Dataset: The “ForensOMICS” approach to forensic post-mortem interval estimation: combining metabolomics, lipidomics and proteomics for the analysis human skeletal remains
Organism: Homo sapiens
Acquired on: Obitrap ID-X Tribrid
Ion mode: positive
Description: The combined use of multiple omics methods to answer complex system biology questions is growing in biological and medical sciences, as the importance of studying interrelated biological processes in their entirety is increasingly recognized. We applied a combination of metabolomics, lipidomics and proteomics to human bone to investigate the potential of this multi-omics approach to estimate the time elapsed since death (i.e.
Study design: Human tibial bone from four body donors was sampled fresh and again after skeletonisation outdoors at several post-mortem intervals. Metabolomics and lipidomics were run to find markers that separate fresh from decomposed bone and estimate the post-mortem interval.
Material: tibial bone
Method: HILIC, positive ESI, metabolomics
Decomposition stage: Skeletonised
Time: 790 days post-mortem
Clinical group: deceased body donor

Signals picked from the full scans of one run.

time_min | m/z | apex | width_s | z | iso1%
4.36 | 651.7880 | 6.0e4 | 9 | - | -
4.36 | 470.2236 | 5.5e4 | 6 | - | -
4.38 | 532.2386 | 6.5e4 | 5 | - | -
4.39 | 118.1222 | 2.6e5 | 5 | - | -
4.39 | 252.1083 | 1.2e5 | 6 | - | -
4.40 | 100.0865 | 7.4e4 | 6 | - | -
4.40 | 363.1652 | 6.4e4 | 7 | - | -
4.41 | 459.0844 | 1.8e5 | 4 | 1 | 21
4.41 | 525.0431 | 8.2e4 | 4 | - | -
4.41 | 279.0690 | 5.3e4 | 4 | - | -
4.41 | 156.1126 | 5.0e4 | 6 | - | -
4.42 | 371.1921 | 2.3e5 | 8 | 1 | 17
4.42 | 523.0456 | 9.9e4 | 4 | - | -
4.42 | 268.1283 | 8.6e4 | 8 | - | -
4.42 | 343.0311 | 6.8e4 | 4 | - | -
4.43 | 418.0580 | 1.3e5 | 5 | - | -
4.43 | 285.1548 | 9.9e4 | 8 | - | -
4.43 | 420.0558 | 6.2e4 | 5 | - | -
4.44 | 307.1367 | 1.3e5 | 7 | - | -
4.44 | 296.0427 | 1.3e5 | 5 | - | -
4.45 | 200.1023 | 3.1e5 | 7 | 1 | 13
4.45 | 238.0581 | 9.2e4 | 5 | - | -
4.46 | 286.1752 | 2.9e5 | 5 | 1 | 17
4.46 | 548.3917 | 2.8e5 | 2 | - | -
4.46 | 183.0758 | 2.7e5 | 7 | 1 | 19
4.46 | 483.3755 | 1.8e5 | 19 | 1 | 30
4.46 | 646.4669 | 1.8e5 | 21 | - | -
4.46 | 173.4591 | 1.8e5 | 5 | - | -
4.46 | 549.0602 | 1.6e5 | 2 | - | -
4.46 | 797.4957 | 1.4e5 | 2 | 1 | 37
4.46 | 238.0426 | 1.3e5 | 5 | - | -
4.46 | 819.5073 | 1.1e5 | 4 | - | -
4.46 | 456.2443 | 1.1e5 | 9 | - | -
4.46 | 865.5923 | 1.0e5 | 4 | - | -
4.46 | 128.0814 | 9.1e4 | 4 | - | -
4.46 | 837.0884 | 8.6e4 | 5 | - | -
4.46 | 665.7941 | 8.5e4 | 2 | - | -
4.46 | 256.1898 | 8.4e4 | 5 | - | -
4.46 | 298.0407 | 8.3e4 | 5 | - | -
4.46 | 155.0810 | 7.4e4 | 6 | - | -
4.46 | 833.6361 | 7.1e4 | 5 | - | -
4.46 | 569.0673 | 7.1e4 | 9 | - | -
4.46 | 393.1741 | 6.9e4 | 9 | - | -
4.46 | 464.6328 | 6.6e4 | 5 | - | -
4.46 | 864.0362 | 6.5e4 | 5 | - | -
4.46 | 757.0335 | 6.5e4 | 4 | - | -
4.46 | 430.2638 | 6.5e4 | 2 | - | -
4.46 | 245.1599 | 6.4e4 | 5 | - | -
4.46 | 554.3916 | 6.4e4 | 2 | - | -
4.46 | 238.1178 | 6.3e4 | 4 | - | -
4.46 | 343.2081 | 6.1e4 | 4 | - | -
4.46 | 661.4856 | 5.5e4 | 5 | - | -
4.46 | 429.2334 | 5.5e4 | 9 | - | -
4.46 | 408.1848 | 5.3e4 | 4 | - | -
4.46 | 439.3815 | 5.2e4 | 5 | - | -
4.46 | 463.2267 | 5.0e4 | 5 | - | -
4.46 | 386.2027 | 5.0e4 | 3 | - | -
4.50 | 197.0914 | 1.3e5 | 7 | - | -
4.50 | 316.1969 | 9.8e4 | 7 | - | -
4.50 | 294.1245 | 5.7e4 | 7 | - | -
4.50 | 253.1285 | 5.7e4 | 7 | - | -
4.51 | 192.0761 | 4.9e4 | 5 | - | -
4.54 | 342.2127 | 1.9e5 | 5 | - | -
4.54 | 478.9737 | 1.3e5 | 5 | - | -
4.54 | 651.1191 | 1.2e5 | 3 | - | -
4.54 | 594.9446 | 1.1e5 | 3 | - | -
4.54 | 700.5542 | 1.1e5 | 4 | 1 | 41
4.54 | 468.3882 | 8.6e4 | 4 | - | -
4.54 | 625.7268 | 7.6e4 | 9 | 3 | 86
4.54 | 345.1761 | 6.8e4 | 5 | - | -
4.54 | 229.1287 | 6.6e4 | 5 | - | -
4.54 | 169.0965 | 6.5e4 | 9 | - | -
4.54 | 760.4612 | 5.9e4 | 3 | - | -
4.54 | 188.1023 | 5.7e4 | 5 | - | -
4.54 | 379.2481 | 5.5e4 | 3 | - | -
4.54 | 309.0949 | 5.5e4 | 9 | - | -
4.54 | 564.0695 | 5.3e4 | 3 | - | -
4.55 | 813.5699 | 3.4e5 | 3 | 2 | 85
4.55 | 145.0966 | 3.4e5 | 48 | - | -
4.55 | 144.9816 | 3.1e5 | 128 | - | -
4.55 | 579.9262 | 3.1e5 | 6 | 2 | 36
4.55 | 513.3854 | 3.0e5 | 4 | 2 | 57
4.55 | 665.4170 | 2.8e5 | 3 | 2 | 53
4.55 | 505.8897 | 2.6e5 | 3 | - | -
4.55 | 777.5415 | 2.5e5 | 3 | - | -
4.55 | 326.3771 | 2.4e5 | 20 | - | -
4.55 | 564.3572 | 2.4e5 | 12 | 1 | 44
4.55 | 836.0849 | 2.3e5 | 3 | 2 | 69
4.55 | 329.1808 | 2.2e5 | 5 | - | -
4.55 | 621.3908 | 2.2e5 | 3 | 2 | 48
4.55 | 731.4558 | 2.2e5 | 3 | 1 | 39
4.55 | 608.3834 | 2.0e5 | 7 | - | -
4.55 | 538.0093 | 2.0e5 | 2 | - | -
4.55 | 304.2988 | 1.9e5 | 4 | - | -
4.55 | 799.5545 | 1.8e5 | 3 | 1 | 56
4.55 | 599.3778 | 1.8e5 | 4 | 1 | 35
4.55 | 555.3516 | 1.7e5 | 3 | 2 | 58
4.55 | 607.4273 | 1.7e5 | 3 | 3 | 78
4.55 | 652.4094 | 1.7e5 | 3 | 1 | 50
4.55 | 775.4820 | 1.6e5 | 3 | 1 | 36
